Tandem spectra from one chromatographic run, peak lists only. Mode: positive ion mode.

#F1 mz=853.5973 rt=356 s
151.111 2
159.920 3
238.026 2
337.207 3
345.162 2
347.061 4
357.865 2
408.096 3
422.244 2
430.282 4
442.273 2
499.254 3
525.023 3
542.957 2
605.397 2
637.850 3
685.088 2
809.186 2
815.547 2
820.451 3
849.671 2
853.591 100

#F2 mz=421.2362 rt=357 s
86.031 4
86.098 4
100.113 4
146.986 6
155.012 4
203.040 6
252.258 9
252.283 4
256.934 4
310.979 5
315.060 3
321.145 23
321.220 4
322.138 6
350.250 4
355.224 7
362.109 4
371.777 4
410.669 4
419.186 43
419.259 4
421.236 100

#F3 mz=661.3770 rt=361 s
120.080 10
138.026 9
182.894 8
207.050 12
210.118 8
247.099 12
250.041 8
291.921 12
299.149 9
322.910 11
323.844 9
347.242 10
424.500 11
453.106 8
531.623 9
558.196 8
636.597 9
637.054 9
656.986 8
658.296 9
658.462 8
661.382 100

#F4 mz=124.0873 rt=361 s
83.062 4
107.062 3
113.969 2
124.089 100

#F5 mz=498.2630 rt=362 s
124.999 9
150.125 7
153.125 8
184.076 100
221.034 10
253.051 8
266.257 8
271.044 8
329.165 8
336.271 12
389.260 13
393.246 14
399.958 8
405.268 8
432.026 9
442.508 9
449.001 9
473.044 8
479.340 9
480.274 8
482.278 9
496.340 54

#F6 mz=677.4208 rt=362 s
88.049 8
172.955 9
184.080 9
234.829 12
305.150 9
331.158 9
337.108 18
341.313 8
350.207 8
407.997 16
460.044 9
488.969 8
504.057 9
515.331 15
536.546 16
538.532 13
573.370 14
579.734 8
601.012 8
607.710 8
631.396 19
677.416 100

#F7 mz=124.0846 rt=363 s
123.013 3
123.092 13
124.039 9
124.088 100

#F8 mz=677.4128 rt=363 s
89.056 8
118.091 8
127.052 8
147.966 7
207.064 8
215.012 8
215.995 8
227.028 8
229.159 8
230.110 7
254.140 14
265.021 7
337.106 10
365.142 22
415.207 8
538.518 10
632.409 13
673.756 7
674.496 7
675.285 7
675.522 10
677.418 100

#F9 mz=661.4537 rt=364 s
89.059 6
171.099 6
175.100 8
176.065 6
204.096 8
221.141 5
223.008 7
233.900 7
273.140 5
298.167 6
333.085 6
389.203 7
449.013 5
479.039 7
514.205 6
523.533 7
568.482 8
588.770 7
601.228 6
619.407 11
658.399 5
661.448 100

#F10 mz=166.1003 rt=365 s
84.047 9
84.961 13
85.948 7
107.061 7
122.083 8
124.088 85
125.077 26
125.965 5
126.088 9
144.005 12
148.115 9
162.014 7
166.098 100

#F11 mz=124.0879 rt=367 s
83.059 3
84.042 3
113.966 2
124.086 100

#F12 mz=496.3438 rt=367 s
104.108 22
105.110 2
125.000 6
184.076 56
185.079 2
223.084 2
313.276 7
339.348 3
433.042 3
478.332 4
481.376 3
482.990 4
493.373 3
496.345 100

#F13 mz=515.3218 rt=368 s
130.088 6
143.985 5
167.087 5
183.009 4
195.975 5
203.146 4
226.085 5
255.017 5
293.151 6
303.160 6
329.288 5
344.116 6
407.252 6
415.125 5
418.033 6
431.222 5
446.154 6
447.836 5
459.264 14
478.247 5
512.382 6
515.320 100

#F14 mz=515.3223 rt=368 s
97.067 4
104.108 6
145.051 4
153.126 3
191.094 5
191.183 3
204.890 3
210.979 3
234.084 3
306.965 3
314.281 5
341.308 4
377.005 4
421.854 3
431.237 3
452.018 3
459.245 5
460.003 3
473.032 4
494.065 4
513.306 10
515.324 100

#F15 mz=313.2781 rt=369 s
83.088 8
85.104 27
95.019 8
105.035 9
122.106 9
135.043 9
141.004 8
149.061 100
163.149 11
168.037 9
245.031 11
268.310 14
270.042 10
279.238 7
284.298 41
295.230 9
296.294 11
298.284 9
298.311 43
301.051 6
311.250 6
313.280 20

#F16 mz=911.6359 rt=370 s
135.011 7
184.076 5
217.045 5
313.184 6
313.280 10
420.204 6
437.781 6
455.306 6
475.217 5
541.962 5
553.089 5
559.719 8
578.209 5
770.482 7
792.668 5
847.223 5
848.166 6
856.929 5
869.751 7
907.689 7
908.681 7
911.638 100

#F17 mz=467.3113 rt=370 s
81.030 9
87.043 7
117.092 25
131.083 6
147.118 6
175.128 6
186.125 8
202.983 6
213.128 6
215.023 6
235.001 7
237.066 11
278.028 6
299.207 6
325.276 13
327.301 9
380.126 7
416.164 8
426.995 10
447.196 6
464.318 15
467.313 100

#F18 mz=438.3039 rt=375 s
119.083 8
131.086 9
155.011 23
155.101 9
187.114 9
217.161 10
229.198 9
266.290 20
269.272 10
275.919 13
284.293 36
299.263 49
309.980 9
319.271 10
336.670 9
341.301 9
397.310 11
412.471 11
418.779 9
420.296 11
436.287 14
438.301 100

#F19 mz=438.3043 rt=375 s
99.044 7
99.081 6
109.102 10
125.028 6
132.967 9
155.012 9
181.942 8
200.123 6
266.282 26
284.296 12
299.212 6
299.257 16
300.271 11
343.215 7
379.234 12
397.699 9
415.227 6
420.288 11
421.360 9
422.280 13
436.778 6
438.300 100

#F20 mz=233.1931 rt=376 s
107.966 5
125.035 6
131.009 8
148.114 8
149.010 11
150.073 7
151.118 5
156.074 6
158.070 8
167.107 7
171.078 7
190.055 6
190.122 5
201.123 6
207.061 6
210.133 6
217.163 7
233.193 100

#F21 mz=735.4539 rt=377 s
89.059 22
103.040 9
190.114 10
238.075 10
253.085 9
262.831 10
286.127 9
325.931 10
406.955 10
438.285 10
498.334 9
519.303 12
529.030 10
632.442 13
687.569 9
689.218 9
689.462 13
709.366 9
726.311 11
732.510 9
732.571 12
735.455 100

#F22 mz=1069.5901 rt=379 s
129.060 25
213.115 47
231.127 100
237.221 10
239.096 11
317.068 9
341.158 13
345.239 12
377.178 23
383.276 17
401.301 16
422.238 11
468.261 10
511.319 11
518.318 9
529.338 9
547.346 10
553.062 9
610.133 10
614.300 9
660.414 9
719.176 9

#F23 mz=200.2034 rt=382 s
126.128 13
128.953 7
148.099 7
153.116 6
177.977 10
200.202 100

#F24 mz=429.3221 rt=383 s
97.101 4
116.075 3
130.086 2
187.099 3
202.106 2
203.141 3
204.019 2
215.076 3
217.957 4
223.915 2
246.998 3
259.036 3
281.173 2
294.315 3
308.261 4
339.693 3
360.220 3
375.248 3
385.259 3
387.237 3
409.247 3
429.322 100

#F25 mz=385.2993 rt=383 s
86.100 7
101.061 7
121.103 6
130.965 5
135.117 8
136.045 6
154.021 6
161.134 6
255.127 11
276.274 5
277.219 8
286.902 5
287.250 6
322.295 7
350.226 5
358.243 5
358.317 7
368.143 8
368.273 6
378.216 8
383.205 8
385.296 100

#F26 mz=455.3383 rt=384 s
97.067 2
115.044 2
140.154 2
155.013 3
166.092 2
195.107 2
216.059 2
217.069 2
227.081 2
243.087 2
282.279 4
313.277 26
314.283 4
360.180 2
363.296 4
378.898 2
394.246 2
421.201 2
436.297 4
437.266 3
446.192 2
455.339 100

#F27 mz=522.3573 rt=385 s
104.108 33
125.002 21
177.060 8
184.077 65
188.853 8
190.243 11
193.091 10
230.926 7
242.288 7
293.178 7
326.919 8
339.299 14
341.305 17
364.963 7
393.900 7
412.256 7
453.862 7
455.338 31
456.347 15
465.236 10
519.299 12
522.364 100

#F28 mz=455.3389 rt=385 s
115.038 7
123.039 1
194.206 1
198.054 1
227.104 1
282.284 2
313.277 13
314.279 2
363.287 1
364.293 2
393.237 2
394.658 1
397.124 1
398.169 1
421.685 1
431.368 1
433.832 1
436.289 4
446.021 1
452.824 1
453.243 1
455.339 100

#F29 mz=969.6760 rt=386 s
82.085 6
117.091 6
164.930 5
176.975 7
249.013 5
338.096 6
353.101 6
371.036 6
416.837 7
423.090 6
455.338 5
455.367 7
485.228 6
517.998 6
552.278 5
560.835 5
701.002 9
741.933 6
771.352 7
917.949 6
965.725 8
969.676 100

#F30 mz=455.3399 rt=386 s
109.102 5
115.035 15
137.067 4
140.065 7
140.115 4
181.100 5
201.000 5
237.107 5
252.140 6
271.232 4
282.284 8
289.180 6
313.275 44
314.248 3
314.278 18
315.294 5
393.259 6
394.251 4
439.016 3
453.269 9
453.346 4
455.339 100

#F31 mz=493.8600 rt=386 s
104.110 61
115.077 18
117.091 33
129.060 25
133.077 22
139.072 17
142.035 21
184.074 100
202.056 29
205.060 18
223.145 21
226.954 27
267.029 19
313.281 22
339.138 17
353.310 41
448.280 20
459.237 21
461.547 26
475.374 23
491.308 18
492.341 23

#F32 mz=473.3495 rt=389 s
128.950 4
165.095 4
179.014 4
199.103 4
281.076 4
297.028 4
307.115 8
313.278 3
343.219 6
373.228 6
375.194 4
397.251 4
399.229 5
411.219 3
417.303 3
420.232 6
433.239 8
437.265 5
455.355 3
456.061 3
471.347 5
473.352 100

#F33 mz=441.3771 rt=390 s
95.086 26
126.030 28
133.103 43
135.120 54
142.947 26
162.986 35
201.166 28
219.172 27
221.189 39
233.192 31
266.289 30
267.286 57
281.190 33
299.191 30
299.260 78
300.267 32
343.214 26
355.228 34
423.354 28
439.303 100
439.807 25
441.376 99

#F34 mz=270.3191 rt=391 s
86.104 6
92.051 9
121.956 6
123.047 7
123.118 6
127.154 6
135.081 5
147.016 5
149.026 7
155.103 7
170.048 7
184.976 6
185.100 8
202.016 7
209.078 6
210.151 5
247.088 7
266.102 9
270.318 100

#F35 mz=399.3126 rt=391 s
80.951 4
85.033 29
95.089 6
150.110 8
155.072 5
163.151 6
175.112 6
199.071 4
211.096 4
211.981 4
258.130 5
262.981 5
281.192 6
285.097 5
292.272 7
307.312 5
317.211 9
339.255 15
363.266 7
363.313 5
365.199 8
399.312 100

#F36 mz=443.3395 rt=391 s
98.976 5
111.083 5
148.070 4
149.000 3
161.005 4
165.092 16
177.131 3
207.169 4
301.261 4
302.038 3
318.229 4
329.038 4
340.312 4
368.903 3
375.238 3
421.154 5
424.283 4
424.372 6
441.266 5
441.325 6
441.382 9
443.338 100

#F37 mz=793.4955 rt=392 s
87.046 17
170.119 7
184.075 19
213.989 11
254.261 7
272.835 6
299.010 6
354.985 8
369.921 9
462.319 6
463.229 7
536.514 9
538.525 7
586.854 7
657.885 6
692.875 8
728.500 7
744.890 6
747.509 9
789.551 11
790.230 7
793.501 100

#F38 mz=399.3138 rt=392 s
90.978 3
107.085 5
111.119 4
157.101 3
167.144 5
209.082 4
239.238 4
246.962 4
255.072 4
271.246 6
283.911 7
299.159 3
309.280 7
317.937 5
337.110 3
341.228 4
341.279 13
380.274 4
392.866 3
397.288 6
397.341 5
399.312 100

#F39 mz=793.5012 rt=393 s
133.087 7
139.092 9
184.071 7
185.089 10
222.949 7
256.130 7
289.014 8
321.244 6
337.103 6
366.107 7
398.036 6
462.156 6
497.378 6
533.125 6
638.902 7
686.425 7
748.489 10
774.309 7
776.127 11
789.540 11
791.516 8
793.503 100

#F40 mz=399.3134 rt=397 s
82.943 2
129.084 2
135.007 2
136.954 2
144.094 2
166.043 1
191.170 1
192.035 4
227.110 2
269.103 1
295.973 2
297.294 2
322.277 2
323.115 2
334.198 2
337.109 1
345.247 2
352.970 3
360.198 1
397.144 1
397.313 3
399.313 100

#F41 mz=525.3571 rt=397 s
88.041 8
117.092 22
154.123 9
156.097 9
169.019 8
186.128 11
241.171 8
252.942 8
266.848 9
309.195 10
337.214 10
339.291 17
340.281 8
341.313 17
342.308 10
421.268 15
509.430 12
522.339 9
522.856 8
523.326 9
523.368 17
525.356 100

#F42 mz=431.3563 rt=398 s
79.060 6
95.087 8
109.102 7
111.084 8
137.125 4
151.077 75
152.082 7
159.030 4
175.116 7
189.089 4
190.102 4
191.111 11
193.129 6
203.127 6
217.123 7
221.121 6
231.145 7
353.319 4
394.229 5
413.342 5
429.293 5
431.357 100

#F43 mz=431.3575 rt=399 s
89.061 9
90.976 7
100.115 10
101.068 7
123.115 8
151.076 100
154.948 8
158.966 11
168.078 8
175.073 8
177.091 7
191.110 15
203.089 7
253.131 7
265.951 14
276.272 8
283.039 8
320.021 9
355.220 8
393.229 15
415.314 7
431.354 87

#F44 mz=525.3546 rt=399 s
88.048 10
89.062 9
101.099 6
104.114 7
107.068 6
117.094 9
184.076 14
186.128 17
187.029 6
223.888 7
250.097 6
309.828 6
322.894 6
339.291 20
341.308 17
354.300 9
356.263 7
419.257 8
505.176 6
508.310 6
523.327 6
525.356 100

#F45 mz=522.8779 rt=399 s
81.032 69
98.983 57
104.106 90
117.087 51
146.130 67
168.046 76
184.075 94
186.102 59
207.130 51
221.137 73
233.170 59
243.123 63
331.239 63
339.244 61
339.293 80
341.313 76
363.229 75
371.228 49
392.964 55
407.292 69
429.286 100
483.033 55

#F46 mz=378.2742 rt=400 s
85.031 9
85.108 13
134.089 11
135.092 9
149.110 14
153.068 13
155.010 10
170.097 11
177.122 13
185.108 8
187.077 8
195.125 38
224.142 10
226.054 9
261.223 11
293.193 12
324.092 8
359.337 8
360.230 12
364.055 10
364.312 9
378.274 100

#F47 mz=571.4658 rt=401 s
89.060 36
133.086 64
142.945 8
144.077 8
145.088 8
163.097 9
177.108 10
178.115 8
198.116 8
221.142 8
265.162 8
311.187 9
313.271 9
371.197 29
371.232 100
372.232 15
373.221 9
486.729 8
514.315 10
553.434 26
569.879 10
571.467 42

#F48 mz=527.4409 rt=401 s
89.062 49
95.089 7
104.110 8
133.086 25
166.164 7
171.023 6
175.016 6
177.111 18
184.036 6
239.138 9
260.978 6
327.204 100
328.210 19
341.272 8
341.310 26
342.312 9
354.249 7
421.282 6
509.407 13
510.418 6
525.359 42
525.844 8

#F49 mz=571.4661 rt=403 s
89.060 22
133.088 100
135.083 19
198.087 18
208.005 16
217.960 16
239.148 19
262.959 18
263.993 24
271.282 17
312.961 19
313.283 29
313.878 18
314.272 16
371.233 71
372.224 37
391.695 22
448.236 23
511.279 16
533.155 22
569.332 21
569.486 16

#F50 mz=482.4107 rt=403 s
89.061 16
90.066 10
104.109 6
133.086 13
177.113 15
184.080 7
185.083 8
195.136 8
221.142 6
235.004 6
283.179 100
284.175 12
309.115 5
337.104 35
339.296 6
341.295 5
383.293 6
423.189 5
429.246 6
465.360 14
479.318 7
480.352 15

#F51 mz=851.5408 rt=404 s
206.952 7
275.152 7
321.256 8
365.029 7
377.278 22
378.257 10
387.178 6
437.215 9
445.193 9
459.274 6
498.330 9
522.405 6
667.882 6
670.616 6
747.499 18
779.513 6
805.539 10
806.564 9
847.288 7
847.565 9
848.612 10
851.536 100

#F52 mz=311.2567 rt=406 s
82.019 35
106.956 45
166.065 31
167.043 49
195.075 33
196.009 37
198.139 59
205.011 47
212.130 41
237.116 71
263.271 39
265.896 47
273.144 37
293.139 39
309.133 96
309.249 100

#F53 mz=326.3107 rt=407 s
83.908 7
87.045 11
95.016 6
137.055 9
163.149 6
193.092 6
235.013 7
251.241 8
265.039 6
267.043 6
267.121 8
269.251 5
282.144 12
286.307 5
296.125 10
301.164 5
308.324 9
309.222 8
309.286 5
310.310 6
326.307 100

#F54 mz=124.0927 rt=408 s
83.061 100
84.058 17
107.061 16

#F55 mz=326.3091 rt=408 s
77.010 5
82.060 4
97.103 12
109.104 4
114.025 3
121.099 4
122.028 5
123.119 9
135.121 4
165.166 4
192.945 4
199.028 3
207.130 5
216.093 5
235.239 4
242.237 4
258.961 4
267.096 4
290.058 5
293.708 4
310.287 5
326.310 100

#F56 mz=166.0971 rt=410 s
84.960 11
107.059 5
108.062 5
108.952 4
124.087 60
125.077 10
138.990 4
148.095 4
149.089 3
150.066 8
153.031 4
166.099 100

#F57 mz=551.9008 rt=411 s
99.079 76
117.090 71
142.938 39
156.914 56
177.092 42
204.162 45
215.149 58
233.180 62
244.174 76
262.197 36
277.110 45
288.922 38
291.943 38
314.282 36
331.150 48
331.233 100
357.907 38
478.238 41
536.285 59
537.283 36
550.381 42
551.900 42

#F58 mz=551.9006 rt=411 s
81.032 29
89.062 22
113.065 25
117.092 100
170.092 22
184.073 36
186.132 24
215.147 63
233.187 24
238.888 25
239.159 22
244.170 21
273.256 22
291.217 44
313.201 29
347.975 21
428.742 25
448.292 21
488.886 22
544.388 24
550.375 22
551.903 21

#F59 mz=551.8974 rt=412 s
81.033 40
117.087 100
142.952 25
164.965 28
173.142 41
175.129 49
186.123 50
187.099 32
215.148 26
218.076 26
235.100 21
247.160 25
291.177 27
291.233 38
446.865 30
463.989 24
498.825 22
508.213 36
529.734 28
540.934 38
543.900 36
550.377 22

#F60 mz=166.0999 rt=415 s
120.080 4
124.088 100
125.094 5
149.065 4
166.100 81

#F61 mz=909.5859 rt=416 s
128.953 6
147.102 7
200.956 5
205.048 8
324.087 6
434.302 7
452.815 7
507.101 6
577.206 5
604.387 6
634.380 5
643.911 7
863.582 7
863.624 6
867.579 5
869.018 5
880.080 7
882.568 6
905.292 7
905.454 5
905.645 8
909.588 100

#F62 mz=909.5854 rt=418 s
87.043 12
185.927 7
190.899 5
193.029 5
195.974 8
237.960 5
364.970 5
385.081 6
387.145 6
424.761 5
428.108 5
584.202 6
726.318 5
795.990 5
806.549 6
863.583 14
864.266 5
864.575 8
869.054 5
901.143 6
906.613 11
909.584 100

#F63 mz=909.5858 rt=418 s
88.048 8
158.967 4
168.034 3
205.099 3
218.925 4
317.070 4
351.176 3
417.243 4
420.854 4
512.210 3
535.364 3
629.548 5
629.899 3
736.680 4
763.540 3
766.584 4
845.041 4
863.578 16
905.638 10
906.628 4
907.697 4
909.589 100

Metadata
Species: Homo sapiens
Acquired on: impact
Preparation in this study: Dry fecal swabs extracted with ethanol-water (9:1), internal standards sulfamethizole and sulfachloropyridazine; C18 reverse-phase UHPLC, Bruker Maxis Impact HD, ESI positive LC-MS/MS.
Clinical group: healthy
Time: day 12
Material: feces
Method: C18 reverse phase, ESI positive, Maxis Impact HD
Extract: ethanol-water (9:1)
Project: Malawi Legume Study
Keywords: Stool, metabolomics
Repository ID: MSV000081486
